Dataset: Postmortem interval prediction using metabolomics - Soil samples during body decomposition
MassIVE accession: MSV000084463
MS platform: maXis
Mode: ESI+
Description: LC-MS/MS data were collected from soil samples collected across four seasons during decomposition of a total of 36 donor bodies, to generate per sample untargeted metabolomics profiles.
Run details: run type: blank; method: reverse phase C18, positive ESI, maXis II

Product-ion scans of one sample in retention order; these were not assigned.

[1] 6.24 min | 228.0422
mz,intensity
105.027,45
121.025,27
125.134,32
138.973,41
149.062,100
167.020,20
191.142,75
191.164,44
209.135,11

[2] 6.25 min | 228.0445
mz,intensity
191.979,16
211.102,100
212.799,17

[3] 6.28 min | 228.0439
mz,intensity
97.098,12
105.037,13
149.054,18
150.062,16
185.037,12
211.093,24
211.132,13
228.046,100

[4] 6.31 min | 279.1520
mz,intensity
123.119,5
148.970,21
148.994,12
149.021,100
150.027,20
151.030,14
165.112,11
167.031,15
167.113,15
205.034,18
205.080,11
207.102,8
277.089,9
279.155,11

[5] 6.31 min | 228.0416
mz,intensity
114.031,75
127.107,60
149.057,100
209.143,53
211.080,64
211.111,62

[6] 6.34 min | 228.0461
mz,intensity
85.011,13
149.060,9
151.101,10
157.084,8
158.958,2
171.114,8
171.139,8
181.141,9
211.088,15
228.046,100

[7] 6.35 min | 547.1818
mz,intensity
220.982,3
233.035,8
233.077,15
234.082,3
243.046,2
301.105,3
308.770,3
336.941,3
337.013,2
337.103,100
338.085,10
338.111,22
339.114,4
353.043,3
407.103,3

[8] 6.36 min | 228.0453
mz,intensity
85.103,27
99.123,23
106.035,25
127.116,18
149.047,21
153.093,22
170.050,23
186.946,24
187.134,26
191.138,30
191.176,16
209.133,13
210.160,14
211.097,32
228.045,100

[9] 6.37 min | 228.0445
mz,intensity
105.033,10
187.959,9
211.095,11
213.104,15
228.044,100

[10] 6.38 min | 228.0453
mz,intensity
83.061,52
97.101,56
105.035,100
113.031,52
113.125,56
149.059,82
159.060,56
209.137,29
211.082,51
211.094,64

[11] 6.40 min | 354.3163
mz,intensity
76.994,11
77.007,9
97.102,16
99.064,28
125.129,10
129.075,16
151.091,13
172.118,13
222.042,14
240.062,14
309.177,11
313.255,6
313.303,15
317.946,12
328.077,9
331.255,15
331.302,81
332.222,15
332.283,10
332.305,13
333.300,8
335.256,8
339.229,5
342.031,12
349.294,12
349.327,12
354.317,100

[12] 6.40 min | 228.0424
mz,intensity
165.026,3
191.170,7
209.159,7
211.091,13
228.046,100

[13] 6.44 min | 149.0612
mz,intensity
105.028,28
149.063,100

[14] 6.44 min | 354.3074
mz,intensity
79.023,19
101.025,15
101.044,18
117.070,21
121.065,22
142.111,14
169.043,21
197.225,15
222.048,10
227.273,4
230.154,15
285.222,15
313.290,14
331.229,11
331.313,100
332.259,16
332.307,14
335.326,12
348.209,10

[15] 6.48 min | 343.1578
mz,intensity
105.034,36
125.012,7
159.936,5
163.010,6
163.038,14
163.076,100
164.076,8
199.087,5
247.240,9
288.871,4
327.006,5
341.159,6
341.238,5

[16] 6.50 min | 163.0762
mz,intensity
105.012,33
105.032,100

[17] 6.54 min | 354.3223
mz,intensity
93.037,10
117.060,8
131.071,13
132.092,12
146.071,10
230.128,8
261.225,12
289.121,6
313.236,9
313.289,12
331.298,100
332.301,44
333.244,8
334.390,4
349.327,15
352.210,6

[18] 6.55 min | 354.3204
mz,intensity
113.023,4
117.056,11
117.095,16
129.048,15
131.093,14
154.160,17
218.928,11
233.082,18
255.043,17
262.218,15
295.285,9
313.233,20
313.282,18
314.281,14
316.965,4
331.260,32
331.304,100
332.296,20
333.300,13
334.094,5
349.307,47
350.290,12
350.321,14

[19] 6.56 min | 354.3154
mz,intensity
98.106,9
113.074,12
113.841,7
117.076,10
127.096,8
136.076,9
148.869,8
212.121,6
253.292,8
254.211,13
270.094,6
295.040,9
313.294,6
314.224,9
314.300,9
321.248,7
331.209,9
331.267,26
331.303,65
332.250,8
332.305,39
332.379,3
333.299,5
337.349,5
349.310,23
350.324,12
351.686,9
354.315,100

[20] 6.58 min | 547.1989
mz,intensity
233.081,36
233.984,3
336.214,4
336.385,2
336.999,3
337.007,3
337.104,100
337.199,4
337.359,3
337.994,2
338.111,24
339.114,7
340.084,2
502.961,2
533.081,3

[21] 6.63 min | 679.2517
mz,intensity
337.056,7
337.101,48
338.109,11
365.134,100
366.044,3
366.141,17
367.144,4

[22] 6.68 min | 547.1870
mz,intensity
206.189,2
217.022,3
233.078,19
235.087,3
235.123,4
323.131,2
336.992,4
337.021,2
337.104,100
338.050,2
338.106,13
339.080,4
339.104,5
373.230,4
545.168,3

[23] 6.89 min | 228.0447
mz,intensity
127.111,13
149.067,12
151.095,15
228.043,100

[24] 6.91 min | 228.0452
mz,intensity
90.976,11
99.045,9
135.110,10
149.060,16
158.973,11
181.926,12
192.154,11
209.119,7
211.103,16
212.107,12
228.041,100

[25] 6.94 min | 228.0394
mz,intensity
109.098,14
173.130,13
228.037,100

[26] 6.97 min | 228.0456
mz,intensity
105.019,10
125.065,5
149.064,8
153.093,7
163.102,6
209.155,8
211.097,7
228.047,100

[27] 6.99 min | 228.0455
mz,intensity
106.039,12
127.106,16
211.087,15
228.043,100

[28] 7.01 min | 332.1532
mz,intensity
89.046,6
105.039,6
149.061,100
150.030,6
150.089,2
151.063,5
233.068,5
295.194,6
315.120,12

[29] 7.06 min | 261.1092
mz,intensity
164.936,4
177.589,4
261.107,100

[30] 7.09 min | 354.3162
mz,intensity
79.018,8
81.071,11
97.048,9
97.103,12
99.066,14
101.043,10
113.070,15
115.056,8
131.087,14
166.166,14
222.049,10
233.183,10
253.301,10
265.237,14
275.163,11
295.288,12
313.288,8
313.307,12
314.276,12
331.171,8
331.242,12
331.300,100
332.288,7
333.307,7
349.280,9
350.311,12
352.268,11
354.315,93

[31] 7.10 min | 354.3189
mz,intensity
103.061,6
117.069,12
118.070,9
125.063,6
135.088,6
147.084,7
181.165,8
209.218,9
247.197,6
265.263,5
267.241,7
268.261,8
285.251,6
313.292,20
314.256,7
314.275,7
331.219,6
331.301,100
332.287,10
332.304,13
333.235,6
333.259,7
333.309,6
338.299,6
349.298,13
349.331,7
350.293,6
354.321,100

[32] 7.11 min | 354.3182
mz,intensity
95.018,20
97.101,4
99.059,12
101.046,9
113.077,10
114.081,3
117.059,10
125.134,6
131.080,13
147.077,5
168.122,14
231.201,8
233.077,10
251.271,6
253.286,8
284.230,8
313.051,4
313.270,21
314.304,9
321.304,10
331.195,8
331.301,100
332.268,10
332.309,32
338.354,24
349.290,7
349.328,4
352.199,4

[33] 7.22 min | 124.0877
mz,intensity
124.057,13
124.089,100

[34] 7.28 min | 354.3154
mz,intensity
75.026,6
93.039,4
97.104,6
99.064,11
101.037,5
102.053,7
105.139,5
107.048,8
113.078,7
117.072,15
147.064,8
149.102,6
151.114,5
222.049,4
231.158,6
295.281,6
297.842,5
313.297,11
314.288,15
331.298,100
332.276,5
332.303,12
333.283,5
336.187,6
349.306,5
350.323,6
352.077,4
354.314,95

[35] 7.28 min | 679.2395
mz,intensity
337.033,2
337.102,51
338.109,12
365.134,100
366.132,19
367.133,5

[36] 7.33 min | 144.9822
mz,intensity
76.060,12
121.921,8
121.965,22
122.048,10
123.967,12
131.962,13
144.980,100

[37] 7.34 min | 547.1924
mz,intensity
203.032,3
222.268,4
233.049,10
233.082,43
234.080,5
234.108,4
267.021,2
296.983,2
299.330,3
299.693,3
321.939,2
337.019,10
337.104,100
338.033,3
338.078,16
338.115,26
339.123,4

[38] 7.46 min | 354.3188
mz,intensity
95.084,3
97.024,4
99.060,9
107.056,5
113.085,3
118.035,4
155.185,3
205.932,4
209.171,3
213.211,5
216.191,5
239.225,4
313.256,6
313.284,10
314.298,5
330.990,3
331.137,5
331.243,11
331.302,72
332.301,30
333.285,3
333.323,5
334.265,3
336.267,3
348.122,3
349.257,3
349.300,7
354.319,100

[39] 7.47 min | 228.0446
mz,intensity
95.091,96
99.032,100
109.106,96
125.126,92
150.065,100
158.959,71
211.096,98

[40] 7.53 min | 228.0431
mz,intensity
99.045,8
121.103,11
149.070,8
173.134,8
182.844,2
211.097,12
228.043,100

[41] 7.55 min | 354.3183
mz,intensity
85.043,8
95.018,8
99.057,6
101.043,15
101.061,8
103.046,5
117.075,7
129.070,6
131.089,13
145.079,8
147.081,17
149.125,4
167.113,4
171.125,8
222.055,7
222.759,5
233.058,6
239.201,7
295.273,5
313.225,7
313.295,10
331.301,53
332.254,6
332.311,22
333.271,5
349.318,17
352.227,5
354.321,100

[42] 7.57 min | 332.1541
mz,intensity
105.030,7
107.963,7
111.062,13
149.027,13
149.063,100
149.115,6
149.853,4
207.126,9
217.077,6
239.237,7
299.261,6
313.293,8
315.120,10
330.338,6

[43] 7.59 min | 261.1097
mz,intensity
184.093,10
207.895,7
214.221,6
233.203,9
261.113,100

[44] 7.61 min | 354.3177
mz,intensity
99.110,6
107.052,4
117.073,6
131.093,5
137.116,4
145.088,4
149.087,5
164.992,3
189.135,3
203.012,4
253.286,3
271.233,3
283.237,5
295.176,4
295.270,5
313.292,20
316.282,4
318.066,3
331.203,5
331.300,84
332.304,22
333.268,5
333.305,5
333.334,4
334.302,3
335.153,3
350.330,5
354.316,100

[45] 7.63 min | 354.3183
mz,intensity
95.017,3
99.063,4
101.044,4
113.073,10
121.057,4
131.086,8
134.081,5
135.072,4
147.084,15
156.129,4
208.147,3
222.040,3
231.218,4
232.104,4
258.197,5
260.192,5
285.241,4
313.293,21
314.299,4
315.273,4
315.302,6
331.304,73
332.256,7
332.306,23
332.340,4
349.301,6
352.218,4
354.319,100

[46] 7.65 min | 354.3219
mz,intensity
99.053,5
111.049,6
113.080,5
117.067,8
125.096,5
135.063,5
145.103,4
147.074,5
149.064,4
163.089,5
217.074,4
233.233,4
240.021,5
240.059,4
253.264,5
268.265,4
283.244,4
295.268,5
313.265,8
313.289,13
331.197,4
331.302,73
332.307,17
333.245,5
333.304,7
337.306,4
350.323,5
354.321,100

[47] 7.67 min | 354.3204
mz,intensity
93.043,3
95.010,3
97.049,6
98.106,4
99.060,7
113.013,4
131.078,5
149.104,4
159.118,3
205.078,3
226.951,4
251.276,3
252.172,5
289.119,3
296.291,5
303.272,4
312.709,4
313.294,18
314.304,6
331.186,5
331.305,78
332.265,8
332.304,22
333.286,7
349.309,10
350.293,3
352.233,7
354.318,100

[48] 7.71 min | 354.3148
mz,intensity
85.047,5
95.019,5
99.061,5
99.107,5
100.060,3
111.117,6
113.085,5
117.078,7
119.073,3
131.076,4
131.087,4
161.095,3
171.114,3
177.129,4
208.216,3
217.178,3
230.189,5
275.248,4
280.238,3
313.292,12
314.287,5
331.305,82
332.301,17
333.308,8
349.314,5
350.287,4
350.310,5
354.319,100

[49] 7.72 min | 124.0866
mz,intensity
80.937,7
124.089,100

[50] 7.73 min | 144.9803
mz,intensity
103.956,42
121.942,22
121.970,100

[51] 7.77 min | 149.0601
mz,intensity
105.028,10
149.062,100
